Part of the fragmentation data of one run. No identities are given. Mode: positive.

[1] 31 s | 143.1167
112.0200:30
113.0284:100
114.0303:7
126.0354:20

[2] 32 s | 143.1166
86.0171:5
99.0259:5
112.0205:31
113.0277:100
115.0239:5
126.0355:28

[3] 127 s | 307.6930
84.0799:34
110.0692:27
129.0246:35
129.1001:26
151.0376:31
181.0484:93
225.0745:63
231.0634:36
260.0660:27
275.0898:100

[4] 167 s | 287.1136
172.0860:100
173.1060:56
198.0654:33
198.1018:11
200.0810:16
216.0761:32
216.1126:15
243.0870:87
244.1055:25
287.1136:66

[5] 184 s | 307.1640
136.0737:5
138.0907:4
142.0637:4
164.0696:5
180.1011:10
261.1017:100
262.1044:18

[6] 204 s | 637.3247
343.1653:46
344.1729:100
345.1762:22
469.2576:21
470.2613:7
512.2393:15
513.2434:5
637.3239:45

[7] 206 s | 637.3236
343.1653:46
344.1726:100
345.1759:22
469.2577:21
470.2613:7
512.2393:14
513.2422:5
637.3240:44

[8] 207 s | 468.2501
110.0699:6
156.0756:12
180.1006:9
285.1593:15
343.1652:20
344.1729:100
345.1764:26
346.1800:5
347.1715:5
468.2488:9

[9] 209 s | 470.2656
156.0757:12
166.0851:13
180.1008:11
182.0912:13
285.1599:12
343.1646:9
344.1729:52
345.1801:100
346.1842:21
470.2647:40

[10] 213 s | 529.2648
120.0788:5
180.1003:19
224.0784:9
229.1534:8
239.1022:100
240.1046:17
386.1709:15
387.1602:7
402.2028:5

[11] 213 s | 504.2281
124.0747:5
156.0578:13
180.1007:60
181.1035:6
202.0635:100
203.0661:11
204.0602:4
303.1696:11

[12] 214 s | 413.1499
107.0479:22
180.1009:12
261.1022:10
273.1207:5
275.1367:6
294.1122:14
367.1439:67
368.1486:23
369.1538:5
413.1500:100

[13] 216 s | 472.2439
124.0742:6
168.0643:7
180.1008:100
181.1036:13
303.1703:17
345.1802:6
347.1599:18
348.1625:5

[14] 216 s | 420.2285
126.0895:5
180.1000:5
235.1224:5
294.1360:13
295.1433:100
296.1470:21

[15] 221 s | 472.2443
124.0744:5
168.0650:6
168.1010:5
180.1007:100
181.1040:10
303.1698:12
347.1595:14

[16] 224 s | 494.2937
396.3265:58
397.3289:17
414.3366:100
415.3398:33
416.3433:5
494.2945:16

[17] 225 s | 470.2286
180.1010:19
345.1445:100
346.1482:20
347.1541:5

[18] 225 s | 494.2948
180.1010:10
184.0723:5
396.3260:59
397.3294:18
414.3372:100
415.3403:32
416.3483:6
494.2930:17

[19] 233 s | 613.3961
180.1008:100
181.1040:23
182.1160:79
183.1194:10
247.1796:18
303.1689:24
304.1730:19
307.2013:72
308.2041:14
329.1842:7

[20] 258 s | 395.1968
107.0479:39
134.0597:5
152.0684:6
229.1324:62
230.1357:11
271.1431:9
273.1224:6
289.1542:100
290.1577:18
395.1934:4

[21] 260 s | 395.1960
107.0478:47
152.0680:7
229.1334:49
230.1381:9
243.1505:4
271.1425:9
272.1294:8
289.1543:100
290.1567:12
393.2574:11

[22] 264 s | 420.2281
130.0637:100
131.0669:7
166.0851:9
168.1007:34
180.1007:30
293.1860:7
295.1434:40
296.1464:10

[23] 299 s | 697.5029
307.2239:22
308.2270:4
411.2506:22
412.2549:6
413.2663:100
414.2700:24

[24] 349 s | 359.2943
95.0843:47
107.0846:52
109.0999:59
121.1000:61
133.0998:26
135.1151:100
149.1316:76
163.1465:53
195.1368:28
359.2935:52

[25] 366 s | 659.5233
323.2556:12
359.2557:100
360.2591:24

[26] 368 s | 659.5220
321.2399:45
322.2435:9
323.2549:11
359.2559:100
360.2590:24
361.2654:4

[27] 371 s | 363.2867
95.0849:5
105.0673:4
294.3136:51
295.3161:9
322.2428:3
323.2424:4
336.3330:4
341.2526:5
361.2639:8
363.2874:100

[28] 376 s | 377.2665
67.0550:4
81.0693:6
317.2487:5
343.2317:6
358.3069:5
360.3212:12
361.3270:6
375.2533:7
377.2665:100

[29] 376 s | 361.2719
98.9734:2
105.0692:2
198.1277:4
199.1343:2
294.3194:2
359.2565:11
361.2715:100

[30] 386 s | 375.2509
95.0492:8
95.0868:6
109.0990:6
119.0841:6
120.0823:6
121.1011:8
133.0999:7
135.1150:7
175.1538:6
375.2490:100

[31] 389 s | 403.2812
151.0735:8
400.3095:12
401.2655:22
401.3190:13
403.2814:100

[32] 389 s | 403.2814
109.1005:3
121.0620:3
121.1013:3
151.0743:5
400.3120:8
401.2672:12
401.3089:6
403.2820:100

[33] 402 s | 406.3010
403.2789:45
404.2848:100
406.3007:57

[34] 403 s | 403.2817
113.0586:2
125.0193:2
343.2613:4
401.2661:23
403.2815:100

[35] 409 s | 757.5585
377.2662:76
378.2697:18
403.2816:100
404.2851:27
405.2902:5

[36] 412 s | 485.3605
123.0427:1
225.0859:1
237.1113:1
261.1469:1
419.2733:1
482.3686:2
483.3076:2
483.3802:11
485.3600:100

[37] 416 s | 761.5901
381.2978:11
403.2820:100
404.2852:29
405.2907:6

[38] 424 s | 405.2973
95.0862:1
237.1098:1
323.2973:1
360.3248:3
403.2802:13
405.2975:100

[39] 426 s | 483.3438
95.0843:5
227.1019:7
237.1110:11
319.2638:5
327.2292:17
415.2817:8
480.3609:6
481.2668:7
481.3664:100
483.3436:65

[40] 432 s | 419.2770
95.0477:40
123.0385:7
161.1297:16
255.2073:16
273.2200:19
277.2523:100
278.2577:14
359.2553:12
417.3389:9
419.2755:100

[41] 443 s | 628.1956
223.0630:61
225.0423:22
281.0509:17
285.0092:34
299.0613:49
355.0697:100
356.0709:35
357.0685:21
359.0273:19
371.1016:20

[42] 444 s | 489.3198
121.1020:4
135.1156:5
149.1328:3
165.0898:14
191.1790:4
193.0799:3
429.2997:28
430.3035:8
487.3701:8
489.3189:100

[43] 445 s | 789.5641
357.2787:1
358.2810:2
359.2834:1
397.2710:3
398.2772:1
415.2826:4
416.2882:1
787.5562:1
789.5637:100

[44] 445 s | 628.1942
223.0628:62
225.0430:19
281.0511:13
285.0095:34
299.0616:46
355.0701:100
356.0707:35
357.0687:19
359.0287:20
371.1013:23

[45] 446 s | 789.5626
357.2785:2
358.2834:2
359.2863:1
397.2708:3
415.2790:3
416.2815:1
787.5440:2
789.5638:100

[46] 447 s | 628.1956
223.0621:61
225.0418:29
281.0514:15
285.0088:36
299.0603:52
355.0697:100
356.0695:42
357.0676:18
359.0299:27
371.1001:18

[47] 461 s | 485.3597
158.9626:1
216.9193:2
219.0595:1
268.2964:2
295.1475:2
346.2433:2
482.2561:2
483.3663:2
485.3601:100

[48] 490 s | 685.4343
158.9630:1
200.9520:1
209.0797:1
216.9208:1
226.9506:2
345.2363:2
683.4435:1
683.5667:1
683.6211:2
685.4352:100

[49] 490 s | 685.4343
216.9223:1
226.9490:1
345.2381:2
683.5317:1
683.6351:1
685.4360:100

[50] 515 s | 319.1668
184.8873:20
213.1126:11
236.1037:4
238.1086:4
278.1358:3
319.1671:100

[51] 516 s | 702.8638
90.9753:10
158.9628:27
226.9504:100
294.9395:5
362.9257:17
430.9119:5

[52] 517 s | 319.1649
184.8865:33
213.1117:19
236.0997:5
237.1136:8
278.1460:5
319.1647:100

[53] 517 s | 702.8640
90.9758:7
158.9622:25
226.9505:100
227.9539:4
294.9368:5
362.9266:11
430.9147:5

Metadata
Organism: Homo sapiens
Acquired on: maXis
Sample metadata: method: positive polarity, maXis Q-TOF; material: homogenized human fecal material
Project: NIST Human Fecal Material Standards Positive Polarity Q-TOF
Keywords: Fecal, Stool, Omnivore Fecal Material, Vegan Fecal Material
